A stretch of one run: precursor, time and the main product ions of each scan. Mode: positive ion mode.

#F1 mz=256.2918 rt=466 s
90.891 (55), 94.000 (100), 97.108 (64), 102.091 (70), 103.953 (56), 105.066 (55), 150.912 (66), 158.962 (57), 179.003 (61), 179.880 (65), 193.099 (60), 194.162 (56), 225.008 (79), 254.008 (56)

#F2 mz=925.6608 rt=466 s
255.088 (2), 263.919 (2), 272.973 (2), 307.968 (2), 357.143 (3), 474.274 (100), 475.277 (29), 476.270 (42), 477.273 (5), 478.279 (3), 792.544 (3), 859.568 (2), 922.007 (12), 923.010 (7)

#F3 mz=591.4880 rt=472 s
109.102 (10), 215.076 (11), 224.078 (14), 262.251 (11), 279.197 (26), 307.864 (11), 335.213 (12), 339.189 (11), 367.290 (11), 455.785 (12), 490.168 (10), 493.722 (11), 512.778 (10), 589.407 (100)

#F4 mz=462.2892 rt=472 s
132.092 (80), 184.071 (70), 203.182 (100), 212.971 (75), 242.283 (83), 271.165 (85), 295.194 (82), 323.269 (87), 364.196 (77), 388.260 (67), 392.873 (70), 397.101 (88), 428.271 (67), 460.266 (77)

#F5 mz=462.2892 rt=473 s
135.100 (74), 157.023 (77), 158.970 (87), 219.101 (77), 265.253 (82), 285.254 (77), 292.819 (90), 322.254 (100), 350.295 (87), 370.842 (74), 406.663 (77), 428.288 (92), 444.219 (82), 460.296 (89)

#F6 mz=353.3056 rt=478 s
58.932 (52), 100.074 (56), 149.138 (62), 156.926 (60), 209.008 (68), 210.062 (56), 217.124 (59), 226.956 (70), 245.228 (71), 306.128 (64), 317.247 (66), 331.304 (56), 335.303 (100), 351.257 (67)

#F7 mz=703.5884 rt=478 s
109.061 (43), 226.954 (40), 253.074 (45), 270.307 (45), 294.879 (38), 337.118 (42), 362.920 (49), 372.158 (46), 374.203 (66), 374.310 (74), 430.913 (100), 466.533 (40), 482.244 (41), 493.315 (61)

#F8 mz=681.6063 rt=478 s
135.115 (6), 229.116 (7), 237.088 (7), 285.261 (6), 353.268 (100), 354.274 (23), 357.194 (15), 555.451 (7), 613.387 (10), 627.488 (10), 645.512 (14), 646.513 (8), 663.521 (17), 664.522 (14)

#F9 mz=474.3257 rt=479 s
128.957 (3), 139.110 (3), 235.098 (3), 237.180 (3), 255.174 (3), 356.223 (4), 369.242 (3), 371.171 (4), 387.206 (4), 436.275 (4), 459.839 (4), 466.176 (4), 472.162 (3), 472.261 (100)

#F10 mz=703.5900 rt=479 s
158.961 (81), 163.002 (79), 163.131 (77), 177.111 (77), 193.116 (79), 239.238 (100), 267.179 (91), 369.142 (79), 374.688 (82), 390.187 (81), 430.914 (79), 605.824 (88), 685.451 (79), 700.522 (100)

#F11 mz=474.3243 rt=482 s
135.084 (3), 156.100 (3), 273.283 (3), 292.132 (3), 337.106 (2), 342.200 (2), 387.127 (2), 404.898 (2), 407.264 (3), 428.172 (3), 437.289 (4), 438.312 (2), 446.095 (2), 472.258 (100)

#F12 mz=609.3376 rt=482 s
239.152 (61), 476.215 (41), 487.198 (41), 503.246 (53), 515.242 (44), 517.203 (39), 522.227 (38), 531.237 (67), 549.247 (33), 550.255 (100), 551.256 (75), 559.235 (71), 591.258 (64), 607.388 (41)

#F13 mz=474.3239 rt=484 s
165.133 (9), 176.108 (8), 200.957 (8), 250.073 (10), 294.743 (8), 363.202 (8), 368.187 (9), 387.178 (9), 416.932 (9), 439.254 (8), 462.445 (9), 472.257 (100), 472.401 (8), 472.483 (9)

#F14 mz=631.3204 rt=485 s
112.956 (66), 220.932 (77), 225.136 (68), 227.099 (58), 265.065 (64), 288.918 (82), 301.197 (66), 305.167 (60), 317.204 (100), 480.283 (60), 482.256 (74), 499.224 (61), 511.260 (64), 631.325 (81)

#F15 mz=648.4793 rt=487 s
167.026 (33), 176.066 (67), 179.148 (31), 226.947 (45), 257.121 (39), 269.131 (34), 288.920 (29), 307.896 (28), 312.213 (28), 338.157 (100), 420.259 (32), 423.193 (35), 565.229 (29), 633.407 (30)

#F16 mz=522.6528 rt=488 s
133.105 (56), 189.104 (53), 189.128 (51), 253.145 (57), 255.179 (59), 327.196 (56), 340.923 (51), 430.899 (60), 455.057 (52), 456.280 (74), 456.918 (57), 466.243 (67), 519.322 (100), 520.251 (54)

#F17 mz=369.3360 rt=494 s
173.077 (25), 179.124 (21), 184.904 (22), 260.858 (28), 296.931 (23), 301.172 (25), 321.726 (25), 327.227 (100), 336.122 (21), 344.218 (33), 345.233 (48), 346.237 (23), 347.145 (23), 367.669 (24)

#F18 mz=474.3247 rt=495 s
163.035 (40), 183.042 (28), 210.892 (34), 216.173 (32), 256.905 (27), 275.998 (30), 346.219 (32), 360.875 (27), 409.165 (32), 424.165 (30), 457.139 (40), 471.326 (28), 472.258 (100), 472.332 (41)

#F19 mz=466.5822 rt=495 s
143.027 (71), 153.087 (87), 175.147 (69), 237.261 (75), 249.109 (100), 249.225 (85), 262.920 (85), 332.949 (77), 351.199 (96), 379.098 (87), 404.316 (77), 434.216 (96), 436.260 (63), 452.289 (73)

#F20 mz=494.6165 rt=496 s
203.079 (43), 226.950 (44), 227.965 (74), 268.274 (48), 271.321 (53), 284.950 (71), 288.914 (100), 289.940 (63), 324.158 (60), 356.913 (73), 412.169 (57), 445.035 (52), 477.412 (44), 492.319 (49)

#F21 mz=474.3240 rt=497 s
129.885 (62), 137.130 (52), 141.052 (53), 150.061 (53), 177.108 (54), 249.080 (78), 259.898 (59), 342.710 (64), 366.224 (55), 408.303 (62), 457.428 (79), 472.262 (100), 472.307 (67), 472.481 (61)

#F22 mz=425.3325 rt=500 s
162.066 (25), 220.938 (25), 268.972 (30), 288.922 (100), 298.311 (29), 338.209 (29), 344.123 (27), 354.747 (30), 385.299 (25), 398.229 (31), 406.741 (25), 419.196 (25), 423.289 (31), 425.330 (26)

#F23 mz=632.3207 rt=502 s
158.961 (28), 226.950 (26), 229.085 (18), 283.059 (19), 362.936 (19), 398.655 (19), 513.209 (21), 537.224 (100), 538.224 (36), 556.237 (29), 581.221 (43), 583.216 (30), 587.257 (27), 621.806 (19)

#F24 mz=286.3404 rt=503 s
92.050 (100), 151.145 (68), 184.883 (96), 220.934 (92), 247.206 (77), 252.180 (72), 284.296 (85)

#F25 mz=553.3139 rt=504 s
107.091 (50), 211.163 (46), 277.217 (100), 278.217 (73), 295.147 (47), 295.227 (72), 301.129 (49), 419.308 (65), 436.869 (46), 452.733 (46), 484.924 (50), 506.794 (50), 550.274 (85), 551.345 (69)

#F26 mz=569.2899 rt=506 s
172.006 (70), 201.020 (95), 226.963 (75), 235.170 (74), 249.081 (75), 249.181 (100), 294.935 (82), 372.221 (77), 412.832 (82), 431.918 (88), 525.276 (79), 557.250 (81), 567.239 (86), 567.386 (93)

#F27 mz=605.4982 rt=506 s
197.982 (26), 421.230 (29), 434.270 (27), 475.206 (38), 503.232 (31), 515.245 (37), 521.249 (53), 531.243 (75), 549.239 (32), 550.256 (100), 559.233 (62), 591.261 (50), 603.409 (48), 603.675 (28)

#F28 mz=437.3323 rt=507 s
107.971 (88), 133.067 (74), 224.086 (100), 243.131 (80), 301.178 (70), 343.150 (67), 367.236 (80), 382.213 (84), 383.190 (90), 397.001 (69), 400.689 (92), 404.814 (80), 405.247 (67), 410.733 (92)

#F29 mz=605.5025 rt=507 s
476.232 (31), 477.234 (26), 485.230 (38), 503.243 (28), 504.240 (29), 511.179 (25), 531.235 (100), 550.254 (31), 559.240 (44), 577.243 (25), 591.257 (40), 592.268 (36), 602.420 (31), 603.408 (56)

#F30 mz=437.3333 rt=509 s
128.951 (57), 179.101 (61), 183.032 (48), 188.992 (64), 225.189 (56), 241.189 (50), 270.954 (53), 277.074 (57), 301.175 (100), 307.116 (55), 324.689 (53), 396.215 (51), 398.234 (49), 435.321 (55)

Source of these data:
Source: Cyanobacteria
MS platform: maXis
Preparation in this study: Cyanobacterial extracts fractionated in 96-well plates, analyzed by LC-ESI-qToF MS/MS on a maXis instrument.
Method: LC-ESI-qToF MS/MS, maXis
Dataset: Cyanobacteria
